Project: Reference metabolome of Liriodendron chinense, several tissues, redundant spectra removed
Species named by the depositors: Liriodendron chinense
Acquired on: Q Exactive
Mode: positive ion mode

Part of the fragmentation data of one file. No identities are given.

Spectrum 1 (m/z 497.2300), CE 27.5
	497.2301 : 999
	81.0703 : 61
	93.0703 : 61
	345.1087 : 55
	91.0547 : 47
	67.0549 : 44
	121.1011 : 43
	79.0551 : 34
	95.0860 : 34
	112.9891 : 34
	183.1178 : 34
	234.2455 : 34
	97.0287 : 33
	105.0701 : 33
	190.8821 : 33
	392.3281 : 33
	97.0652 : 31
	133.1012 : 31
	220.8368 : 31
	109.1016 : 30
	131.0854 : 30
	119.0863 : 26

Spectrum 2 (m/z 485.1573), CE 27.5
	232.0498 : 999
	310.0724 : 592
	193.0862 : 424
	295.0497 : 363
	98.9760 : 342
	292.0607 : 298
	116.9863 : 215
	277.0396 : 148
	134.9960 : 99
	223.0302 : 86
	387.0103 : 81
	416.2544 : 75

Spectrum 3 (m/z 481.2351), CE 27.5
	81.0707 : 999
	67.0550 : 879
	253.1222 : 636
	97.0656 : 615
	105.0703 : 611
	93.0703 : 532
	107.0859 : 527
	223.1106 : 456
	109.1017 : 455
	79.0550 : 440
	389.2136 : 392
	55.0552 : 391
	69.0707 : 383
	91.0548 : 369
	95.0495 : 363
	95.0863 : 355
	57.0707 : 333
	273.8101 : 319
	213.0924 : 317
	213.9778 : 303
	114.9494 : 291
	201.0891 : 287

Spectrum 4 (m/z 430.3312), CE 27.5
	95.0860 : 999
	81.0705 : 904
	119.0858 : 773
	105.0701 : 723
	107.0859 : 665
	69.0705 : 585
	71.0493 : 527
	67.0549 : 463
	377.2679 : 423
	157.0641 : 412
	170.0687 : 408
	93.0703 : 401
	317.7304 : 401
	231.8574 : 384
	81.0345 : 381

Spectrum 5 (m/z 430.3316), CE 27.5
	81.0704 : 999
	95.0861 : 918
	93.0701 : 839
	107.0859 : 766
	105.0705 : 685
	67.0549 : 502
	189.1273 : 502
	55.0550 : 492
	159.1168 : 460
	91.0544 : 450
	119.0859 : 413
	79.0549 : 403
	360.0317 : 350
	157.1003 : 324
	85.0294 : 314
	128.1336 : 301
	69.0706 : 298
	161.1312 : 290
	88.0292 : 282
	184.2163 : 280

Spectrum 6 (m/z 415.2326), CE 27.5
	85.0291 : 999
	137.0595 : 833
	69.0343 : 729
	119.0859 : 691
	159.1170 : 678
	81.0705 : 641
	105.0702 : 629
	253.1797 : 594
	179.0704 : 567
	119.0495 : 545
	124.0519 : 537
	379.2122 : 532
	131.0857 : 489
	70.0659 : 485
	397.2215 : 485
	91.0545 : 452
	133.1012 : 449
	97.0290 : 446
	415.2265 : 444
	180.0782 : 439
	157.1008 : 437
	147.0441 : 433
	95.0860 : 416
	93.0704 : 403
	143.0855 : 385
	81.0343 : 383
	145.1013 : 373
	83.0499 : 372
	107.0857 : 341
	55.0552 : 328
	67.0550 : 327
	95.0500 : 318
	235.1694 : 317
	311.0906 : 309
	109.0287 : 308
	197.1331 : 303

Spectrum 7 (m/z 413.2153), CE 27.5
	413.2154 : 999
	354.1334 : 518
	339.1100 : 240
	321.0992 : 67
	296.0917 : 55
	233.1533 : 50
	70.0659 : 30
	85.0290 : 30
	306.0764 : 30
	293.1040 : 28
	215.1434 : 26
	177.0543 : 24
	324.0864 : 24
	355.1371 : 24
	69.0344 : 22
	105.0701 : 19
	203.0530 : 19
	268.0974 : 18
	278.0818 : 18
	81.0705 : 16
	159.1172 : 16
	292.0973 : 16
	157.1010 : 15
	97.0289 : 14
	119.0857 : 14
	310.1087 : 14
	107.0861 : 13
	133.1013 : 13
	145.1012 : 13
	175.1117 : 13
	322.1054 : 13
	340.1152 : 13
	91.0548 : 12
	95.0498 : 12
	323.1157 : 12
	57.0343 : 11

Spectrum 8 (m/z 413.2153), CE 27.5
	413.2154 : 999
	354.1334 : 518
	339.1100 : 240
	321.0992 : 67
	296.0917 : 55
	233.1533 : 50
	70.0659 : 30
	85.0290 : 30
	306.0764 : 30
	293.1040 : 28
	215.1434 : 26
	177.0543 : 24
	324.0864 : 24
	355.1371 : 24
	69.0344 : 22
	105.0701 : 19
	203.0530 : 19
	268.0974 : 18
	278.0818 : 18
	81.0705 : 16
	159.1172 : 16
	292.0973 : 16
	157.1010 : 15
	97.0289 : 14
	119.0857 : 14
	310.1087 : 14
	107.0861 : 13
	133.1013 : 13
	145.1012 : 13
	175.1117 : 13
	322.1054 : 13
	340.1152 : 13
	91.0548 : 12
	95.0498 : 12
	323.1157 : 12
	57.0343 : 11

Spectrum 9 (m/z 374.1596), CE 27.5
	58.0660 : 999
	341.1620 : 259
	374.1586 : 82
	86.0970 : 38
	70.0659 : 27
	281.0807 : 16
	296.1038 : 15
	253.0854 : 14
	72.0814 : 13
	269.0810 : 13
	327.1463 : 13
	356.1488 : 11
	84.0448 : 10

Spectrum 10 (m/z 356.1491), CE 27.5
	58.0660 : 999
	356.1491 : 330
	311.0913 : 40
	163.0390 : 19
	137.0597 : 14
	164.0421 : 14

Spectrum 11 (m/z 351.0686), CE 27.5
	351.0684 : 999
	171.0499 : 106
	119.0192 : 54
	133.0347 : 51
	98.9756 : 47
	173.0291 : 35
	249.0830 : 26
	243.0187 : 24
	261.0825 : 23
	278.3044 : 22
	53.9143 : 21
	90.0617 : 21
	101.0089 : 21
	220.1285 : 21
	260.8768 : 20
	103.9451 : 19

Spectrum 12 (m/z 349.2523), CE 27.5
	105.0702 : 999
	119.0857 : 983
	349.2497 : 955
	93.0704 : 866
	121.1013 : 854
	91.0548 : 701
	95.0860 : 699
	133.1012 : 695
	145.1011 : 690
	107.0859 : 683
	131.0856 : 623
	81.0705 : 563
	157.1012 : 559
	109.1015 : 525
	67.0550 : 472
	143.0855 : 445
	95.0497 : 406
	171.1172 : 365
	79.0549 : 361
	159.1172 : 305
	169.1008 : 299
	69.0707 : 283
	209.1328 : 283
	55.0551 : 275
	173.1326 : 274
	183.1167 : 263
	142.0778 : 241
	147.1171 : 236
	161.0962 : 232
	123.1171 : 227
	135.1170 : 226
	195.1163 : 217
	109.0651 : 212
	117.0701 : 211
	185.1333 : 201
	129.0702 : 200

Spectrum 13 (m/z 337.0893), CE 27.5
	337.0893 : 999
	70.0601 : 93
	145.0348 : 42
	217.0193 : 39
	98.9759 : 33
	131.0020 : 28
	157.0345 : 27
	283.0703 : 24
	131.0193 : 22
	235.0313 : 22
	112.9917 : 20
	119.0197 : 19
	166.0090 : 17
	116.0704 : 16

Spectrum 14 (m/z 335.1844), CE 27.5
	215.1431 : 999
	335.1827 : 774
	197.1326 : 499
	187.1482 : 274
	155.0856 : 270
	145.1012 : 252
	105.0703 : 220
	131.0859 : 197
	182.1089 : 184
	81.0704 : 163
	321.0628 : 155
	93.0705 : 151
	291.0483 : 150
	159.1170 : 149
	91.0547 : 124
	157.1011 : 119
	320.0521 : 119
	169.1008 : 116
	95.0863 : 106
	167.0858 : 106
	143.0853 : 105
	173.0965 : 99
	107.0856 : 93
	275.1623 : 93
	257.1537 : 91
	292.0601 : 89
	117.0700 : 85
	119.0857 : 85
	159.0805 : 77
	129.0702 : 69
	79.0547 : 68
	121.1009 : 67
	235.0613 : 66
	142.0777 : 59
	236.0662 : 58
	141.0700 : 53

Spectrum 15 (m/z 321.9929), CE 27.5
	219.0200 : 999
	298.9768 : 293
	177.0095 : 135
	256.9663 : 77
	116.9862 : 72
	98.9758 : 68
	220.0213 : 64
	242.0361 : 62
	201.0091 : 43
	134.9965 : 36
	321.9921 : 34
	236.9949 : 32
	274.9413 : 32
	274.9766 : 30
	56.9656 : 27
	119.0192 : 21
	292.9516 : 21
	182.9981 : 19
	277.0078 : 19
	258.9982 : 14
	234.9969 : 13
	261.0314 : 13
	299.9772 : 13
	279.9833 : 12
	316.9519 : 12
	272.9436 : 10

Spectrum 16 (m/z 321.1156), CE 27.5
	133.0347 : 999
	119.0192 : 815
	221.0506 : 738
	231.0713 : 561
	245.0507 : 518
	261.0820 : 504
	219.0714 : 501
	173.0295 : 487
	279.0925 : 478
	131.0190 : 469
	159.0504 : 469
	161.0296 : 401
	155.0190 : 389
	171.0503 : 386
	101.0087 : 292
	247.0300 : 292
	145.0346 : 283
	115.0243 : 280
	143.0189 : 266
	189.0607 : 232
	177.0605 : 215
	157.0348 : 186
	203.0399 : 186
	215.0037 : 177
	187.0088 : 166
	201.0606 : 166
	255.0712 : 166
	273.0820 : 166
	151.0452 : 157
	183.0503 : 154
	137.0294 : 149
	175.0453 : 137
	197.0297 : 134
	185.0292 : 112
	98.9759 : 109
	113.0088 : 106

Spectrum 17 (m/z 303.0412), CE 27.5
	261.0306 : 999
	262.0318 : 248
	219.0201 : 238
	177.0095 : 153
	119.0192 : 69
	243.0193 : 65
	221.0177 : 61
	220.0209 : 47
	284.0467 : 47
	116.9862 : 45
	98.9759 : 41
	134.9967 : 33
	279.0073 : 31
	263.0299 : 30
	178.0108 : 29
	225.0073 : 25
	285.0468 : 21
	217.0408 : 20
	137.0293 : 19
	56.9655 : 17
	179.0074 : 17
	218.0375 : 14
	222.0194 : 14
	284.9978 : 14
	244.0196 : 12
	278.9716 : 12
	301.0111 : 11
	277.0099 : 10

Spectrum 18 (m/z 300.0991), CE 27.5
	285.0756 : 999
	300.0990 : 767
	239.0702 : 472
	242.0572 : 156
	271.0598 : 141
	224.0467 : 123
	257.0807 : 121
	211.0753 : 104
	196.0519 : 99
	256.0365 : 98
	227.0341 : 63
	228.0413 : 53
	227.0693 : 33
	286.0796 : 31
	210.0306 : 28
	225.0534 : 27
	256.0727 : 26
	214.0625 : 22
	270.0519 : 22
	241.0865 : 18
	240.0738 : 17
	197.0592 : 15
	226.0620 : 15
	258.0536 : 14
	212.0463 : 13
	237.0547 : 13
	243.0641 : 13
	168.0561 : 12
	213.0553 : 12
	255.0655 : 12
	199.0390 : 11

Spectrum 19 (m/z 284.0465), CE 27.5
	261.0306 : 999
	219.0201 : 208
	177.0096 : 156
	119.0192 : 71
	284.0468 : 66
	243.0196 : 54
	262.0319 : 36
	98.9759 : 31
	221.0176 : 29
	279.0045 : 29
	116.9862 : 28
	137.0294 : 27
	134.9966 : 24
	217.0409 : 22
	225.0083 : 22
	56.9657 : 10
	178.0099 : 10
	220.0211 : 10

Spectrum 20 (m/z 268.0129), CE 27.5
	56.9656 : 999
	175.0279 : 508
	263.0070 : 481
	193.0384 : 332
	219.0177 : 186
	201.0069 : 129
	244.9967 : 129
	157.0172 : 94
	173.0120 : 93
	136.0618 : 87
	182.9961 : 46
	98.9758 : 45
	155.0014 : 37
	139.0068 : 32
	191.0221 : 29
	84.0814 : 28
	206.1171 : 24
	71.9526 : 23
	116.9860 : 21
	72.9602 : 20
	84.9601 : 20
	85.0289 : 20
	198.0432 : 19
	137.0457 : 17
	97.0290 : 16
	119.0190 : 16
	128.9858 : 15
	70.0656 : 14
	110.9756 : 14
	237.0271 : 14
	245.0335 : 14
	268.0116 : 14
	73.0290 : 13
	134.9968 : 13
	158.9956 : 13
	201.0436 : 11

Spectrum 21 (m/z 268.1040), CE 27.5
	136.0618 : 999
	268.1041 : 38

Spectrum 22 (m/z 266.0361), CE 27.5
	261.0305 : 999
	219.0200 : 276
	177.0095 : 254
	119.0192 : 119
	243.0196 : 82
	137.0295 : 46
	262.0317 : 36
	217.0408 : 34
	225.0083 : 24
	101.0087 : 18
	220.0211 : 16
	201.0089 : 14
	158.9988 : 11
	242.0356 : 11
	178.0104 : 10

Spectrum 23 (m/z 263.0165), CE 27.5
	161.0296 : 999
	119.0193 : 490
	143.0190 : 370
	173.0297 : 320
	131.0191 : 252
	191.0402 : 233
	101.0088 : 226
	118.0866 : 226
	203.0401 : 146
	155.0188 : 117
	113.0087 : 70
	145.0344 : 67
	185.0296 : 61
	221.0508 : 59
	157.0342 : 45
	184.0455 : 44
	98.9758 : 41
	133.0350 : 40
	146.0927 : 39
	263.0166 : 38
	56.9655 : 37
	137.0296 : 37
	175.0459 : 33
	239.0617 : 32
	149.0296 : 31
	233.0512 : 27
	179.0400 : 26
	116.9861 : 25
	197.0295 : 23
	245.0514 : 23
	85.0291 : 22
	178.0487 : 18
	73.0291 : 17
	97.0292 : 17
	87.0447 : 16
	215.0417 : 16

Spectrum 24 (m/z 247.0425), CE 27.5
	56.9656 : 999
	119.0192 : 644
	98.9758 : 576
	116.9862 : 349
	146.9964 : 321
	165.0072 : 314
	128.9860 : 231
	86.0971 : 213
	223.0128 : 201
	70.9812 : 198
	133.0347 : 191
	101.0088 : 187
	134.9966 : 186
	161.0295 : 177
	215.0040 : 177
	131.0019 : 169
	177.0072 : 151
	149.0119 : 145
	88.9915 : 142
	247.0450 : 142
	137.0293 : 133
	70.0659 : 123
	131.0190 : 119
	110.9755 : 117
	237.0283 : 114
	187.0085 : 112
	205.0022 : 107
	84.9604 : 105
	85.0290 : 103
	173.0299 : 99
	175.0452 : 94
	229.1221 : 92
	158.9959 : 86
	163.0277 : 86
	69.0342 : 84
	112.9912 : 83

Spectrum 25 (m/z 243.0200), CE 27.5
	219.0200 : 999
	177.0095 : 900
	119.0192 : 503
	243.0193 : 253
	116.9862 : 205
	98.9758 : 188
	134.9967 : 178
	137.0295 : 171
	220.0212 : 106
	217.0407 : 103
	225.0081 : 82
	101.0087 : 79
	56.9656 : 68
	178.0107 : 55
	153.0081 : 48
	201.0089 : 48
	158.9987 : 38
	200.0255 : 27
	195.0200 : 21
	142.0353 : 17
	182.9989 : 17
	193.0406 : 17
	175.0302 : 14
	201.0246 : 14
	218.0367 : 14
	71.9525 : 10
	82.9989 : 10
	118.9821 : 10
	118.9907 : 10
	140.0026 : 10
	140.9884 : 10
	189.0075 : 10
	220.0424 : 10
	221.0191 : 10

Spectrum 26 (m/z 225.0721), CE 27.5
	177.0095 : 999
	219.0200 : 898
	119.0192 : 630
	137.0295 : 220
	220.0208 : 161
	217.0405 : 108
	101.0087 : 107
	178.0104 : 107
	201.0083 : 91
	134.9984 : 57
	142.0350 : 51
	158.9987 : 48
	84.9603 : 37
	153.0092 : 36
	179.0401 : 33
	56.9655 : 27
	98.9760 : 27
	116.9863 : 25
	200.0255 : 25
	182.9974 : 23
	160.0452 : 22
	179.0078 : 22
	120.0198 : 19
	140.9878 : 19
	201.0253 : 19
	195.0203 : 17
	193.0405 : 16
	221.0184 : 15
	218.0403 : 14
	82.9983 : 13
	202.0257 : 13
	202.0559 : 12
	159.9993 : 11
	183.0620 : 10

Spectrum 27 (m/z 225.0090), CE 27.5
	177.0096 : 999
	219.0200 : 880
	119.0192 : 608
	137.0297 : 229
	220.0210 : 151
	178.0107 : 96
	101.0087 : 95
	201.0079 : 85
	217.0410 : 76
	142.0354 : 63
	134.9979 : 57
	179.0397 : 43
	158.9989 : 42
	116.9858 : 40
	153.0096 : 38
	84.9604 : 37
	56.9657 : 36
	200.0250 : 33
	201.0251 : 33
	225.0094 : 32
	98.9759 : 31
	182.9975 : 29
	193.0414 : 27
	179.0077 : 24
	195.0207 : 24
	160.0453 : 22
	202.0552 : 21
	202.0257 : 18
	95.0860 : 17
	221.0185 : 17
	161.0296 : 16
	173.0122 : 16
	120.0204 : 15
	95.0498 : 14
	105.0339 : 14
	183.0623 : 12

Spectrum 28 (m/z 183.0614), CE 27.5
	119.0191 : 999
	142.0349 : 410
	160.0455 : 362
	137.0295 : 322
	101.0087 : 219
	178.0559 : 106
	179.0397 : 79
	118.0352 : 69
	161.0296 : 47
	136.0457 : 39
	124.0242 : 24
	183.0621 : 24
	100.0248 : 23
	83.0612 : 18
	159.0616 : 17
	177.0096 : 16
	82.9984 : 14
	120.0202 : 14
	141.0505 : 12
	165.0511 : 12

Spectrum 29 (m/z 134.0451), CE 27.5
	125.9922 : 999
	89.0174 : 589
	100.0248 : 512
	128.9952 : 312
	126.9909 : 290
	116.9869 : 184
	101.0235 : 107
	119.0191 : 98
	56.9656 : 64
	91.0194 : 55
	98.0225 : 55
	107.9815 : 55
	119.9895 : 55
	80.0121 : 51
	117.9855 : 47
	118.0350 : 47
	77.0090 : 43
	90.0159 : 38
	121.0166 : 38
	69.9115 : 34
	98.9762 : 34
	130.9970 : 34
	82.0145 : 30
	129.9943 : 30
	57.0343 : 26
	68.0039 : 26
	79.0549 : 26
	111.0291 : 26
	58.9987 : 21
	101.0089 : 21
	102.0239 : 21
	120.0202 : 21
	131.0190 : 21
	99.9748 : 17
	109.0296 : 17
	130.0627 : 17

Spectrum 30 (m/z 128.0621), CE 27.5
	128.0622 : 999
	102.0468 : 25
	103.0548 : 14
	78.0469 : 9

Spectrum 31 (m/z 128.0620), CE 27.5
	128.0622 : 999
	102.0468 : 25
	78.0470 : 12

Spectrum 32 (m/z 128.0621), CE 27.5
	128.0622 : 999
	102.0469 : 27
	78.0470 : 12

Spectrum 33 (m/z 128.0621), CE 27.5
	128.0622 : 999
	102.0469 : 25
	103.0546 : 15
	78.0470 : 14
	82.0658 : 9
	86.0606 : 7

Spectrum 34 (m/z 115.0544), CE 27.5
	115.0545 : 999
	89.0391 : 54
	65.0394 : 21
	63.0237 : 7
	70.0660 : 6

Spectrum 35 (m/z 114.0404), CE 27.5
	56.9656 : 999
	72.9378 : 482
	74.0482 : 346
	90.9482 : 216
	100.0248 : 151
	72.0451 : 132
	57.0344 : 89
	108.9587 : 69
	69.0343 : 63
	82.0532 : 58
	111.0292 : 56
	67.0298 : 54
	87.0559 : 48
	101.0162 : 46
	79.0549 : 43
	77.0090 : 41
	57.0456 : 34
	68.0503 : 34
	86.0605 : 33
	55.0187 : 32
	69.0706 : 32
	73.0293 : 32
	96.0813 : 32
	58.0296 : 27
	72.0816 : 27
	102.0228 : 27
	103.0244 : 26
	81.0342 : 25
	96.0564 : 25
	60.0453 : 23
	69.0455 : 22
	83.9762 : 22
	97.0646 : 22
	85.0289 : 21
	101.0256 : 21
	55.0550 : 20

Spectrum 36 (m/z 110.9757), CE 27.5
	56.9657 : 999
	83.0610 : 904
	82.0532 : 840
	70.0659 : 811
	95.0246 : 295
	71.9527 : 144
	55.0551 : 142
	69.0455 : 136
	60.9585 : 85
	56.0504 : 80
	69.0343 : 79
	110.9758 : 75
	81.0343 : 68
	94.0659 : 63
	100.0249 : 55
	81.0454 : 50
	94.0405 : 47
	84.0814 : 45
	55.0187 : 42
	70.9810 : 41
	53.0394 : 39
	65.0393 : 39
	68.0502 : 35
	84.0644 : 32
	96.0688 : 32
	67.0550 : 31
	84.0450 : 30
	97.0235 : 30
	98.9760 : 30
	88.0048 : 29
	57.0343 : 28
	68.0264 : 26
	103.0247 : 26
	84.9604 : 22
	88.9916 : 22
	93.0198 : 21

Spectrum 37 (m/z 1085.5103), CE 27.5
	583.2185 : 999
	643.2386 : 847
	441.1927 : 274
	467.1718 : 226
	555.2236 : 197
	496.1713 : 133
	481.1469 : 129
	453.1519 : 106
	469.1883 : 101
	468.1787 : 99
	439.1342 : 91
	642.2320 : 84
	425.1617 : 80
	584.2214 : 73
	615.2439 : 68
	495.1614 : 67
	426.1685 : 53
	644.2410 : 43
	411.1460 : 35
	454.1598 : 33
	482.1545 : 33
	440.1927 : 30
	412.1518 : 29
	497.1772 : 29
	438.1245 : 27
	452.1424 : 26
	611.2112 : 23
	527.2324 : 21
	523.1974 : 20
	424.1627 : 19
	514.2255 : 19
	442.1947 : 18
	410.1382 : 16
	427.1764 : 16
	509.1835 : 16
	413.1580 : 15

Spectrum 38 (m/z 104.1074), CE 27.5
	104.1074 : 999
	60.0815 : 489
	70.5990 : 306
	70.6029 : 202
	69.2008 : 125
	85.7144 : 116
	58.0662 : 106
	83.6305 : 106
	51.2510 : 103
	86.4727 : 102
	72.8470 : 101
	51.1675 : 93
	53.5647 : 91

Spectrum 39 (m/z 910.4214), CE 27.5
	193.0860 : 999
	133.0648 : 147
	105.0702 : 129
	165.0910 : 120
	150.0676 : 59
	118.0414 : 40
	137.0597 : 36
	194.0910 : 33
	79.0549 : 31
	103.0545 : 29
	124.0522 : 20
	135.0806 : 20
	91.0548 : 19
	121.0649 : 15
	107.0494 : 14
	387.1799 : 14
	161.0597 : 11

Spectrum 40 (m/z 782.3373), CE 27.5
	279.1014 : 999
	296.1279 : 326
	221.0960 : 230
	249.0910 : 183
	234.0675 : 48
	206.0726 : 38
	280.1050 : 27
	218.0726 : 24
	178.0772 : 23
	264.0779 : 20
	223.1118 : 19
	233.0960 : 17
	236.0830 : 16
	208.0882 : 15
	248.0827 : 11
	189.0695 : 10
	190.0774 : 10
	251.1069 : 10
